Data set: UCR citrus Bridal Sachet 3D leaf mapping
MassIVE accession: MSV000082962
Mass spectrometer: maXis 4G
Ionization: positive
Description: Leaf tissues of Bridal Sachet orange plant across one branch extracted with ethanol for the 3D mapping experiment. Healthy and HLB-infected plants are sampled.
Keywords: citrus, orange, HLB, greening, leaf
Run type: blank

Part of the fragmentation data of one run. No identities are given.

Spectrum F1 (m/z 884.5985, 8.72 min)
top, over 50% at m/z 884.592.
high, 15 to 50% at m/z 215.097 / 233.190 / 277.215.
mid, 4 to 15% at m/z 84.039 / 121.060 / 131.066 / 133.085 / 149.088 / 209.113 / 259.192 / 278.206 / 282.863 / 332.831 / 488.825 / 507.532 / 532.177 / 534.926 / 537.813 / 552.869 / 559.710 / 617.192 / 663.829 / 667.762 / 686.818 / 774.244 / 881.446 / 882.627.

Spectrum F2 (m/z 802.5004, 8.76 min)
top, over 50% at m/z 802.498.
mid, 4 to 15% at m/z 133.083 / 172.075 / 209.088 / 246.110 / 271.154 / 288.147 / 375.654 / 591.280 / 727.524 / 799.556.
low, up to 4% at m/z 109.019 / 188.063 / 215.089 / 227.103 / 229.107 / 231.189 / 243.121 / 347.169 / 422.811 / 446.794 / 475.908 / 657.857 / 674.471 / 761.948 / 783.532 / 798.532 / 800.547.

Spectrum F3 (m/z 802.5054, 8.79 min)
top, over 50% at m/z 802.506.
high, 15 to 50% at m/z 798.548.
mid, 4 to 15% at m/z 91.059 / 129.989 / 177.106 / 200.104 / 287.153 / 347.166 / 375.209 / 413.365 / 463.255 / 479.258 / 551.150 / 614.861 / 624.812 / 670.362 / 700.063 / 740.682 / 777.685 / 799.520 / 799.561.
low, up to 4% at m/z 178.914 / 315.182 / 351.085 / 379.739 / 383.152 / 394.954 / 419.215.

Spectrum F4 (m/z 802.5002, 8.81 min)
top, over 50% at m/z 802.498.
mid, 4 to 15% at m/z 91.064 / 158.057 / 178.032 / 192.111 / 287.150 / 299.203 / 303.142 / 308.899 / 315.153 / 331.177 / 419.220 / 420.807 / 436.222 / 584.788 / 729.397 / 781.527 / 798.550 / 799.552 / 800.443.
low, up to 4% at m/z 134.092 / 224.926 / 228.146 / 243.130 / 507.276 / 595.812 / 667.324 / 781.878.

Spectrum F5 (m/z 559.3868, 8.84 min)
top, over 50% at m/z 133.082 / 559.390.
high, 15 to 50% at m/z 121.063 / 233.190 / 277.217 / 321.245 / 447.263 / 448.293.
mid, 4 to 15% at m/z 119.048 / 121.103 / 132.072 / 175.095 / 177.108 / 191.080 / 235.131 / 276.158 / 279.224 / 315.186 / 321.216 / 337.984 / 366.036 / 403.239 / 425.788 / 488.289 / 502.493 / 512.543 / 553.373 / 557.446.

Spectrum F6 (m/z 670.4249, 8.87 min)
top, over 50% at m/z 670.424.
mid, 4 to 15% at m/z 171.061 / 271.156.
low, up to 4% at m/z 87.041 / 93.060 / 141.053 / 147.071 / 172.070 / 177.120 / 188.060 / 210.128 / 216.085 / 227.142 / 238.922 / 244.130 / 303.141 / 351.944 / 420.276 / 420.730 / 435.228 / 463.181 / 577.863 / 580.810 / 597.310 / 635.863 / 650.445 / 667.485 / 668.459.

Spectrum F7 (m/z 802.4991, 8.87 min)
top, over 50% at m/z 802.500.
high, 15 to 50% at m/z 798.550.
mid, 4 to 15% at m/z 171.062 / 218.079 / 246.098 / 251.082 / 255.996 / 315.176 / 429.859 / 612.829 / 786.550 / 799.562.
low, up to 4% at m/z 133.083 / 186.108 / 228.133 / 234.194 / 239.092 / 280.164 / 336.902 / 375.218 / 391.195 / 448.975 / 454.984 / 540.237 / 662.375 / 707.205 / 722.812 / 771.664.

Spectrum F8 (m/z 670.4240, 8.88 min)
top, over 50% at m/z 670.425.
mid, 4 to 15% at m/z 171.060 / 271.150 / 419.224 / 597.319 / 667.480.
low, up to 4% at m/z 123.068 / 148.084 / 155.062 / 179.138 / 183.098 / 185.073 / 188.082 / 202.082 / 232.070 / 233.195 / 245.097 / 273.117 / 280.163 / 287.146 / 331.179 / 358.067 / 412.788 / 435.247 / 437.203 / 557.297 / 591.983 / 598.326.

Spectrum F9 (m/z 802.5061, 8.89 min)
top, over 50% at m/z 802.498.
mid, 4 to 15% at m/z 89.054 / 258.139 / 453.234 / 463.245 / 567.316 / 729.401 / 798.553 / 799.482 / 799.530.
low, up to 4% at m/z 80.943 / 90.062 / 171.059 / 216.096 / 227.111 / 235.029 / 279.162 / 304.147 / 323.262 / 335.909 / 338.975 / 405.263 / 580.938 / 708.734 / 718.676 / 782.529 / 796.543 / 798.499.

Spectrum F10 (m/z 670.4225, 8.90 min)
top, over 50% at m/z 670.423.
mid, 4 to 15% at m/z 218.076 / 667.465.
low, up to 4% at m/z 99.984 / 135.087 / 171.046 / 201.079 / 243.117 / 257.133 / 259.126 / 263.109 / 287.140 / 287.180 / 304.163 / 391.200 / 419.223 / 511.889 / 519.995 / 544.837 / 597.377 / 597.852 / 606.047 / 617.071 / 649.441 / 666.450 / 668.238 / 668.480.

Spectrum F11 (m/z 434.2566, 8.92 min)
top, over 50% at m/z 434.257.
high, 15 to 50% at m/z 89.057 / 133.086 / 352.961 / 393.203 / 409.235 / 431.765.
mid, 4 to 15% at m/z 91.046 / 121.062 / 162.073 / 177.112 / 217.982 / 228.189 / 250.936 / 270.948 / 274.906 / 289.320 / 298.010 / 312.121 / 331.164 / 347.167 / 354.006 / 363.177 / 374.922 / 378.861 / 415.264 / 431.439 / 432.246.

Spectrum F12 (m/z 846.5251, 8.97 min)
top, over 50% at m/z 846.528.
mid, 4 to 15% at m/z 103.053 / 141.089 / 159.112 / 169.039 / 169.923 / 187.043 / 189.073 / 243.125 / 264.932 / 315.174 / 346.839 / 375.189 / 391.197 / 396.973 / 419.218 / 507.235 / 523.243 / 525.275 / 548.906 / 713.434 / 729.408 / 807.995 / 808.997 / 816.073 / 842.572 / 843.566 / 844.582.

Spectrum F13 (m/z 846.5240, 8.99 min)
top, over 50% at m/z 846.524.
mid, 4 to 15% at m/z 118.092 / 125.092 / 166.089 / 221.143 / 233.188 / 246.107 / 277.216 / 278.222 / 348.973 / 435.233 / 451.945 / 523.318 / 531.263 / 576.848 / 616.785 / 692.769 / 714.448 / 741.289 / 750.810 / 782.760 / 791.435 / 808.007 / 825.526 / 842.479 / 842.581 / 843.566 / 844.503.

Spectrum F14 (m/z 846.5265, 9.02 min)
top, over 50% at m/z 846.521.
mid, 4 to 15% at m/z 115.034 / 133.087 / 144.949 / 237.970 / 275.228 / 354.075 / 359.167 / 479.245 / 504.889 / 527.294 / 567.304 / 623.160 / 637.579 / 639.270 / 650.618 / 654.781 / 669.775 / 713.426 / 714.412 / 774.476 / 798.122 / 807.992 / 842.606 / 843.496 / 843.566 / 844.541 / 844.591.

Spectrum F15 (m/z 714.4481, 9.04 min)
top, over 50% at m/z 714.448.
mid, 4 to 15% at m/z 199.094 / 301.084 / 710.483.
low, up to 4% at m/z 156.072 / 170.096 / 234.190 / 257.127 / 259.213 / 281.024 / 309.937 / 345.189 / 347.184 / 385.920 / 394.122 / 419.225 / 463.267 / 479.560 / 601.302 / 603.315 / 618.948 / 626.404 / 641.340 / 651.938 / 711.447 / 711.505 / 711.589 / 711.915.

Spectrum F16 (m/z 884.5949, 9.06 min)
top, over 50% at m/z 884.603.
high, 15 to 50% at m/z 89.055 / 867.557.
mid, 4 to 15% at m/z 133.084 / 147.057 / 164.109 / 165.095 / 177.114 / 221.142 / 233.188 / 265.164 / 277.216 / 353.195 / 510.761 / 561.079 / 768.683 / 772.167 / 868.593.
low, up to 4% at m/z 278.211 / 302.848 / 309.184 / 385.914 / 493.185 / 495.334 / 544.777 / 717.904 / 743.668 / 879.553.

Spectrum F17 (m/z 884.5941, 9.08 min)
top, over 50% at m/z 884.598.
mid, 4 to 15% at m/z 133.084 / 155.062 / 165.091 / 166.093 / 177.135 / 188.120 / 233.186 / 314.810 / 323.194 / 327.214 / 360.194 / 382.988 / 511.838 / 792.771 / 793.545 / 866.567 / 867.565 / 868.577.
low, up to 4% at m/z 135.076 / 245.133 / 293.043 / 392.804 / 756.935 / 786.721 / 795.733 / 824.325 / 839.108.

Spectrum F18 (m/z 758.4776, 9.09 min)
top, over 50% at m/z 758.476.
mid, 4 to 15% at m/z 685.384.
low, up to 4% at m/z 101.094 / 127.032 / 185.078 / 188.063 / 202.082 / 218.078 / 246.115 / 260.099 / 288.974 / 289.165 / 306.133 / 392.871 / 404.889 / 523.180 / 523.273 / 540.933 / 552.824 / 563.109 / 657.000 / 658.883 / 729.773 / 754.481 / 754.521 / 755.400 / 755.505 / 756.528.

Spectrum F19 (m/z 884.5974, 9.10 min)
top, over 50% at m/z 884.591.
high, 15 to 50% at m/z 89.056 / 147.086 / 277.217 / 866.343 / 868.579.
mid, 4 to 15% at m/z 133.081 / 134.090 / 191.097 / 216.926 / 221.151 / 233.188 / 237.183 / 257.106 / 312.139 / 391.985 / 404.863 / 500.719 / 546.803 / 620.780 / 630.808 / 639.354 / 653.045 / 669.170 / 731.800 / 758.481 / 780.960 / 867.575.

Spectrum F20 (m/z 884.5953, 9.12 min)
top, over 50% at m/z 884.592.
high, 15 to 50% at m/z 89.056 / 233.191 / 277.209.
mid, 4 to 15% at m/z 117.089 / 121.062 / 133.082 / 161.108 / 163.114 / 177.111 / 234.193 / 277.108 / 278.222 / 295.177 / 345.246 / 367.992 / 398.851 / 618.371 / 644.623 / 676.845 / 683.402 / 692.767 / 693.081 / 725.667 / 746.726 / 771.927 / 867.564 / 868.590.

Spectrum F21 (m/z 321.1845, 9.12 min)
top, over 50% at m/z 321.182.
mid, 4 to 15% at m/z 134.999 / 160.055 / 168.867 / 221.075 / 226.931 / 231.052 / 233.956 / 268.041 / 297.893 / 299.177 / 318.953.

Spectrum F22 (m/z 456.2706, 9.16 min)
top, over 50% at m/z 456.272.
high, 15 to 50% at m/z 453.754.
mid, 4 to 15% at m/z 89.055 / 108.082 / 147.068 / 155.055 / 176.075 / 184.102 / 188.096 / 209.116 / 217.171 / 221.136 / 255.171 / 271.146 / 275.240 / 277.198 / 277.910 / 280.142 / 292.145 / 363.177 / 383.900 / 389.216 / 389.716 / 407.219 / 445.778 / 451.042 / 453.226 / 453.271.

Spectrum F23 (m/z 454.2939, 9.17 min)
top, over 50% at m/z 121.060 / 445.281 / 452.295.
high, 15 to 50% at m/z 87.048 / 89.056 / 113.133 / 133.086 / 137.055 / 144.076 / 147.041 / 155.096 / 165.093 / 188.103 / 210.132 / 233.190 / 240.096 / 259.208 / 266.162 / 277.211 / 299.144 / 322.244 / 354.216 / 370.853 / 380.880 / 389.219 / 389.713 / 407.201 / 451.308.

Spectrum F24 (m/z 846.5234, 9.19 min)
top, over 50% at m/z 846.524.
mid, 4 to 15% at m/z 161.097 / 185.069 / 194.124 / 199.094 / 209.063 / 276.251 / 277.068 / 280.171 / 287.149 / 315.183 / 317.022 / 375.234 / 444.825 / 463.251 / 523.279 / 658.680 / 702.801 / 739.184 / 780.879 / 783.877 / 807.999 / 818.912 / 842.538 / 842.577 / 843.232 / 844.531 / 844.609.

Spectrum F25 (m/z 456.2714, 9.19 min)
top, over 50% at m/z 456.269.
high, 15 to 50% at m/z 233.197 / 450.798 / 453.757 / 454.267.
mid, 4 to 15% at m/z 102.058 / 124.078 / 131.066 / 133.078 / 148.093 / 177.104 / 188.102 / 262.918 / 276.153 / 280.248 / 281.143 / 288.144 / 306.164 / 321.240 / 363.162 / 389.220 / 389.714 / 407.150 / 426.160 / 435.809 / 451.226 / 452.385 / 453.265.

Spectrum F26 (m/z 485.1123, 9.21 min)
top, over 50% at m/z 471.335 / 485.116.
high, 15 to 50% at m/z 89.056 / 359.204.
mid, 4 to 15% at m/z 121.061 / 133.083 / 147.080 / 155.104 / 165.088 / 177.109 / 221.131 / 228.026 / 233.178 / 277.217 / 360.207 / 453.752 / 472.343.
low, up to 4% at m/z 135.080 / 150.098 / 173.094 / 227.949 / 251.985 / 262.183 / 267.023 / 275.233 / 283.173 / 321.240 / 453.261.

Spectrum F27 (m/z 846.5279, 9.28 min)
top, over 50% at m/z 846.524.
high, 15 to 50% at m/z 611.313 / 807.995 / 843.594.
mid, 4 to 15% at m/z 121.059 / 127.034 / 188.126 / 207.140 / 216.089 / 234.181 / 269.139 / 271.924 / 349.000 / 359.220 / 368.871 / 392.877 / 479.256 / 507.277 / 508.289 / 525.301 / 644.803 / 743.007 / 761.923 / 773.423 / 784.302 / 803.455 / 826.554 / 844.173.

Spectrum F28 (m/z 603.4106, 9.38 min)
top, over 50% at m/z 133.084 / 177.112 / 603.415.
high, 15 to 50% at m/z 165.089 / 233.191 / 277.220 / 309.193 / 491.285.
mid, 4 to 15% at m/z 89.062 / 121.092 / 131.072 / 175.091 / 215.011 / 222.135 / 234.194 / 255.158 / 263.921 / 265.172 / 271.152 / 314.868 / 321.243 / 338.847 / 409.298 / 435.768 / 479.244 / 493.303 / 498.767 / 515.355.

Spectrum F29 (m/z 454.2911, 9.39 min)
top, over 50% at m/z 451.296.
high, 15 to 50% at m/z 101.057 / 102.068 / 113.129 / 121.064 / 131.068 / 150.069 / 177.112 / 179.104 / 188.106 / 191.106 / 209.116 / 232.155 / 271.147 / 277.160 / 304.200 / 326.711 / 348.223 / 349.224 / 386.756 / 399.170 / 405.051 / 407.343 / 445.305 / 452.308.
mid, 4 to 15% at m/z 133.083 / 323.910 / 343.291.

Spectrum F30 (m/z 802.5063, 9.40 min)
top, over 50% at m/z 802.503.
mid, 4 to 15% at m/z 183.094 / 262.109 / 350.902 / 359.201 / 375.195 / 507.291 / 567.309 / 609.152 / 729.403 / 730.831 / 798.554 / 799.551 / 800.499.
low, up to 4% at m/z 77.035 / 147.006 / 163.068 / 178.094 / 188.048 / 199.093 / 200.100 / 243.116 / 271.149 / 287.142 / 440.883 / 509.727 / 519.252 / 735.715.
